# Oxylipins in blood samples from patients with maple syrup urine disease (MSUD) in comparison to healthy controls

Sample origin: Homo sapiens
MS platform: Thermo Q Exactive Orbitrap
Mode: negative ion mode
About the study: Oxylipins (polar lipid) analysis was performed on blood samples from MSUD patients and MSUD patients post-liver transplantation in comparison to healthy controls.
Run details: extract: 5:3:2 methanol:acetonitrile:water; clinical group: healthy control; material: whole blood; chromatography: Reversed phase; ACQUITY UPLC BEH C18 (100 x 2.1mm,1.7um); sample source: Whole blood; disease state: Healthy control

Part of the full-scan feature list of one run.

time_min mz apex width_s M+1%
0.73 155.864 2.4e5 4 -
0.73 179.859 1.9e5 5 -
0.73 442.955 1.6e5 3 -
0.73 172.829 1.6e5 4 -
0.74 180.859 5.0e5 5 -
0.74 117.927 4.5e5 5 -
0.74 308.081 3.6e5 6 -
0.74 153.867 3.6e5 4 -
0.74 228.860 3.4e5 7 -
0.74 177.859 3.1e5 4 -
0.74 475.886 2.8e5 5 -
0.74 119.898 2.8e5 3 -
0.74 151.889 2.5e5 3 -
0.74 164.835 2.2e5 3 -
0.74 168.835 2.0e5 5 -
0.74 209.849 1.9e5 3 -
0.74 226.996 1.9e5 5 -
0.74 318.077 1.8e5 4 -
0.74 420.973 1.6e5 4 -
0.74 189.033 1.6e5 4 -
0.74 171.076 1.5e5 6 -
0.74 114.055 1.4e5 4 -
0.74 175.071 1.4e5 5 -
0.74 376.841 1.2e5 4 -
0.74 305.069 3.8e5 4 29
0.74 145.037 3.2e5 5 -
0.74 403.950 2.7e5 5 -
0.74 176.858 2.6e5 4 -
0.74 244.835 2.0e5 2 -
0.74 206.850 1.8e5 4 -
0.74 419.925 1.8e5 5 -
0.74 206.967 1.7e5 4 -
0.74 166.883 1.6e5 3 -
0.74 402.994 1.5e5 7 -
0.74 213.017 1.4e5 4 -
0.74 138.066 1.2e5 3 -
0.74 143.045 1.2e5 4 -
0.75 558.064 4.0e5 4 -
0.75 649.101 3.9e5 4 31
0.75 148.863 3.2e5 6 -
0.75 453.905 3.0e5 4 -
0.75 477.883 2.3e5 5 -
0.75 212.849 2.2e5 4 -
0.75 742.068 2.2e5 5 -
0.75 483.980 2.1e5 3 -
0.75 479.929 2.0e5 4 -
0.75 696.024 1.7e5 4 -
0.75 162.892 1.7e5 5 -
0.75 256.015 1.6e5 5 -
0.75 470.980 1.5e5 3 -
0.75 362.864 1.4e5 4 -
0.75 174.040 1.4e5 4 -
0.75 326.065 1.3e5 4 -
0.75 491.860 1.3e5 3 -
0.75 481.094 1.3e5 3 -
0.75 155.045 1.1e5 4 -
0.75 143.081 1.1e5 4 -
0.75 449.000 5.1e5 4 -
0.75 376.945 4.1e5 5 -
0.75 272.089 3.5e5 5 -
0.75 163.027 2.9e5 5 -
0.75 643.112 2.9e5 4 -
0.75 203.103 2.6e5 5 -
0.75 360.867 2.6e5 6 -
0.75 406.996 1.5e5 3 -
0.75 659.087 1.5e5 1 -
0.75 315.070 1.5e5 5 -
0.75 497.044 1.4e5 5 -
0.75 304.079 1.4e5 4 -
0.75 616.981 1.4e5 4 -
0.75 324.890 1.3e5 5 -
0.75 165.024 1.3e5 4 -
0.75 162.066 1.2e5 3 -
0.75 636.123 1.2e5 4 -
0.75 123.055 1.2e5 3 -
0.75 245.043 9.2e4 2 -
0.75 374.979 8.6e4 4 -
0.76 367.010 4.5e5 6 -
0.76 433.026 3.1e5 5 -
0.76 275.017 2.9e5 5 -
0.76 427.014 2.6e5 4 -
0.76 620.150 2.1e5 5 -
0.76 182.861 2.1e5 4 -
0.76 121.039 2.0e5 4 -
0.76 187.072 2.0e5 5 -
0.76 114.933 1.8e5 5 -
0.76 627.139 1.7e5 5 -
0.76 351.012 1.5e5 3 -
0.76 665.094 1.4e5 2 -
0.76 537.886 1.3e5 4 -
0.76 261.028 1.1e5 3 -
0.76 357.996 1.1e5 4 -
0.76 208.848 1.0e5 2 -
0.76 459.112 3.6e5 3 -
0.76 154.917 3.0e5 3 -
0.76 216.928 2.6e5 4 -
0.76 194.946 2.5e5 5 -
0.76 445.018 2.4e5 4 -
0.76 272.000 2.4e5 5 -
0.76 161.011 2.1e5 4 -
